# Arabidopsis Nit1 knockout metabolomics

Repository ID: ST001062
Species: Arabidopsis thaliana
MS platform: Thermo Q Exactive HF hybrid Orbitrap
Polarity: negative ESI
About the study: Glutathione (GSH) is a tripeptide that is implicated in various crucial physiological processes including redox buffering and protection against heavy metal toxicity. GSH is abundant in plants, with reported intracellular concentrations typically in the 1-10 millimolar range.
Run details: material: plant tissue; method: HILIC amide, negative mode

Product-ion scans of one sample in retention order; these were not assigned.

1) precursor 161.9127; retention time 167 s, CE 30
strong (>30%): 115.9196 161.9128
weak (<5%): 61.9870

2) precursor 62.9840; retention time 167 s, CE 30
strong (>30%): 62.9841 62.9910

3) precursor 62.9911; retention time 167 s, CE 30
strong (>30%): 62.9841 62.9911

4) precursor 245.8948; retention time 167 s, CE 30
strong (>30%): 61.9870 199.9013 245.8948

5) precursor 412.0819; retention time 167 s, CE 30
strong (>30%): 61.9870
medium (5-30%): 187.0328

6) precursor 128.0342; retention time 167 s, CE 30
strong (>30%): 128.0343

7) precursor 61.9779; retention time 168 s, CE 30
strong (>30%): 61.9870

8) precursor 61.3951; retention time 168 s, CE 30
strong (>30%): 61.3940 61.5779 61.8523
medium (5-30%): 61.3978

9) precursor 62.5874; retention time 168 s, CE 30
strong (>30%): 61.9869
weak (<5%): 62.9839 62.9910

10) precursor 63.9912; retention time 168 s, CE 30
strong (>30%): 63.9913

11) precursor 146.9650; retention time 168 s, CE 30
strong (>30%): 61.9870

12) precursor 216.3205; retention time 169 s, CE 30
strong (>30%): 124.8903 188.8943
medium (5-30%): 67.1033 68.6939 81.3813 109.5383 141.5132 142.7357

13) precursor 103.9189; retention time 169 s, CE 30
strong (>30%): 103.9191
weak (<5%): 103.9399

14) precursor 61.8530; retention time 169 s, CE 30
strong (>30%): 61.9870

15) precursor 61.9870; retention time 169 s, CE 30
strong (>30%): 61.9870

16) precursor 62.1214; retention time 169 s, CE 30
strong (>30%): 61.9870

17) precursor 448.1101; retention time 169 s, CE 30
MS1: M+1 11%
strong (>30%): 61.9870

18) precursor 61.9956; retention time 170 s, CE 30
strong (>30%): 61.9870

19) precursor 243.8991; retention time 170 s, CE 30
strong (>30%): 61.9870 197.9061 243.8994
weak (<5%): 103.9190 151.9143 215.9207

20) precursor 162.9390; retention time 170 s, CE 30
strong (>30%): 61.9870
medium (5-30%): 116.9197

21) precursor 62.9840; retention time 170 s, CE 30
strong (>30%): 62.9841 62.9909

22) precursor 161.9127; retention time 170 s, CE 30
strong (>30%): 115.9196 161.9129
weak (<5%): 61.9871

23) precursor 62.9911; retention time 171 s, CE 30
strong (>30%): 62.9841 62.9910

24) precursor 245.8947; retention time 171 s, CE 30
strong (>30%): 61.9870 199.9014 245.8949

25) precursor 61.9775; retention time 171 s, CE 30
strong (>30%): 61.9870

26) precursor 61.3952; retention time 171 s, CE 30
strong (>30%): 61.3952
medium (5-30%): 61.4206 61.5778 61.8549

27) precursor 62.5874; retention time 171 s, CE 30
strong (>30%): 61.9869
weak (<5%): 62.9839 62.9910

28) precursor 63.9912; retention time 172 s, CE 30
strong (>30%): 63.9913

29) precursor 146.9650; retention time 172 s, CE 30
strong (>30%): 61.9870

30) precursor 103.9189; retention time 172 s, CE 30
strong (>30%): 103.9191
weak (<5%): 103.9395

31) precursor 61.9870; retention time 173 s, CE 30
strong (>30%): 61.9870

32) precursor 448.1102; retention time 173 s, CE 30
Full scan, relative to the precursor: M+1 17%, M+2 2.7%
strong (>30%): 61.9870

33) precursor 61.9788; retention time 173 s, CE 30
strong (>30%): 61.9870

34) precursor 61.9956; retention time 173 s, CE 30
strong (>30%): 61.9870

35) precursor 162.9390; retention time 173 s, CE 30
strong (>30%): 61.9871
medium (5-30%): 116.9198

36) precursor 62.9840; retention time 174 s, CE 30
strong (>30%): 62.9841 62.9909

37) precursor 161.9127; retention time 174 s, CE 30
strong (>30%): 115.9196
medium (5-30%): 161.9128
weak (<5%): 61.9871

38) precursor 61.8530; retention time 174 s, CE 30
strong (>30%): 61.9870

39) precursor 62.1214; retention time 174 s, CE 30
strong (>30%): 61.9870

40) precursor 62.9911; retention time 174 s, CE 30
strong (>30%): 62.9841 62.9910

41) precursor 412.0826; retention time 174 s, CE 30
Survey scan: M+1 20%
strong (>30%): 61.9870
medium (5-30%): 187.0329
weak (<5%): 160.0218 349.0872

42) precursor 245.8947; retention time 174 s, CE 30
strong (>30%): 61.9871 199.9014 245.8949

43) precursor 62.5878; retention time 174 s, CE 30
strong (>30%): 61.9869
weak (<5%): 62.9839 62.9909

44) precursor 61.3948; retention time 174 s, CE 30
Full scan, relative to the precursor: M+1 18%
strong (>30%): 61.3929 61.3967 61.5799 61.8510 61.8551

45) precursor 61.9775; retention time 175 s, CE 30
strong (>30%): 61.9870

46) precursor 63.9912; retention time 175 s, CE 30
strong (>30%): 63.9913

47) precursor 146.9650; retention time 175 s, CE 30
strong (>30%): 61.9871

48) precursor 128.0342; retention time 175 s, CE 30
strong (>30%): 128.0343
weak (<5%): 61.5364

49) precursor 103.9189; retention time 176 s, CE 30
strong (>30%): 103.9191
weak (<5%): 87.9243

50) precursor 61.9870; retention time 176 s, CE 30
strong (>30%): 61.9870

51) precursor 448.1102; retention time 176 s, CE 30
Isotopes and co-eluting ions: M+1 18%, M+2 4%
strong (>30%): 61.9870

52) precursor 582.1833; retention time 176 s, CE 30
strong (>30%): 61.9870

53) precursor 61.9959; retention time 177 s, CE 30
strong (>30%): 61.9870

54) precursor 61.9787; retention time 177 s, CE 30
strong (>30%): 61.9870

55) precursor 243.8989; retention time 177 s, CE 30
strong (>30%): 61.9871 197.9061 243.8995
weak (<5%): 103.9192 151.9149 215.9200

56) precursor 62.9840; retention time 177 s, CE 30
strong (>30%): 62.9841
medium (5-30%): 62.9909

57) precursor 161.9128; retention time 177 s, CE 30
strong (>30%): 115.9196 161.9128
weak (<5%): 61.9871

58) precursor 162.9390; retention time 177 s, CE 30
strong (>30%): 61.9870
medium (5-30%): 116.9197

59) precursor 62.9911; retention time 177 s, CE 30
strong (>30%): 62.9841 62.9911

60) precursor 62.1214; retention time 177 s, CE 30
strong (>30%): 61.9870

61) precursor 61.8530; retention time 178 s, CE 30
strong (>30%): 61.9870

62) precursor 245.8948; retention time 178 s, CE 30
strong (>30%): 61.9870 199.9012 245.8948

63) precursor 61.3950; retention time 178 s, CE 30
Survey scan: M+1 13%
strong (>30%): 61.3940 61.5799 61.8534
medium (5-30%): 61.3979 61.4206

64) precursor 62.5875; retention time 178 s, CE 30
strong (>30%): 61.9869
weak (<5%): 62.9840 62.9910

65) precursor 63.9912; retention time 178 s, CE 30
strong (>30%): 63.9913

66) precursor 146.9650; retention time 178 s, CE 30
strong (>30%): 61.9870

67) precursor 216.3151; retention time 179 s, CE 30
strong (>30%): 74.9652 124.8906 149.9107 188.8945

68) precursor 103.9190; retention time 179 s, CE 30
strong (>30%): 103.9191

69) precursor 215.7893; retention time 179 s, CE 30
strong (>30%): 61.9870 100.1073 103.9190 203.0203

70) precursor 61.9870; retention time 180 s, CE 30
strong (>30%): 61.9870

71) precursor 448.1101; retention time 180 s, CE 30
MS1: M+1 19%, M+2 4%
strong (>30%): 61.9870

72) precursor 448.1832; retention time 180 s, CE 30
strong (>30%): 61.9870

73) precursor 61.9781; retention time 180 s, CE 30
strong (>30%): 61.9870

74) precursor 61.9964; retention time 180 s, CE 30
strong (>30%): 61.9870

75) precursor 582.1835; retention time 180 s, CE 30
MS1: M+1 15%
strong (>30%): 61.9870

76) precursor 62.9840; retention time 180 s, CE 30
strong (>30%): 62.9841 62.9910

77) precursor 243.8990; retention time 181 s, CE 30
strong (>30%): 61.9870 197.9060 243.8993
medium (5-30%): 215.9200
weak (<5%): 103.9191 151.9147

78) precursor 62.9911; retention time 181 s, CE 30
strong (>30%): 62.9841 62.9910

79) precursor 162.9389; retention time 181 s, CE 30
strong (>30%): 61.9870
medium (5-30%): 116.9197

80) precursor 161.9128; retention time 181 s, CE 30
strong (>30%): 115.9196 161.9128
weak (<5%): 61.9870

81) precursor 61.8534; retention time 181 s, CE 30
strong (>30%): 61.9870

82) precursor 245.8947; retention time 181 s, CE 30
strong (>30%): 61.9870 199.9013 245.8949

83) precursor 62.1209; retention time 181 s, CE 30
strong (>30%): 61.9870

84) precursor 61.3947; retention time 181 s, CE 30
strong (>30%): 61.3964 61.8505 61.8545
medium (5-30%): 61.3924

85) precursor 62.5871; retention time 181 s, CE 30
strong (>30%): 61.9869
weak (<5%): 62.9839 62.9910

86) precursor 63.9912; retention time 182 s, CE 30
strong (>30%): 63.9913

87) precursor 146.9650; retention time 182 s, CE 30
strong (>30%): 61.9870

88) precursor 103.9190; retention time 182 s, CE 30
strong (>30%): 103.9191
weak (<5%): 103.9405

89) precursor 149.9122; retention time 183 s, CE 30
strong (>30%): 103.9191

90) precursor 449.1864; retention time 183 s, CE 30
strong (>30%): 61.9870

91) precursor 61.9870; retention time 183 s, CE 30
strong (>30%): 61.9870

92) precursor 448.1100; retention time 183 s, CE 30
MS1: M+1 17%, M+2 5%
strong (>30%): 61.9870

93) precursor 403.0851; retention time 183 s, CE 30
strong (>30%): 61.9871

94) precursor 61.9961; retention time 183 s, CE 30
strong (>30%): 61.9870

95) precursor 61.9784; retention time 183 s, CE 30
strong (>30%): 61.9870

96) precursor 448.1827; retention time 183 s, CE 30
strong (>30%): 61.9870

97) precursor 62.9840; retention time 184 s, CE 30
strong (>30%): 62.9841 62.9910

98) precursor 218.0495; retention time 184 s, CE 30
strong (>30%): 54.7680 54.9012 70.1769 97.8272 118.4528

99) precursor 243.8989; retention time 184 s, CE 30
strong (>30%): 61.9870 197.9061 243.8994
medium (5-30%): 215.9200
weak (<5%): 103.9190

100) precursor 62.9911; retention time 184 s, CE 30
strong (>30%): 62.9841
medium (5-30%): 62.9909
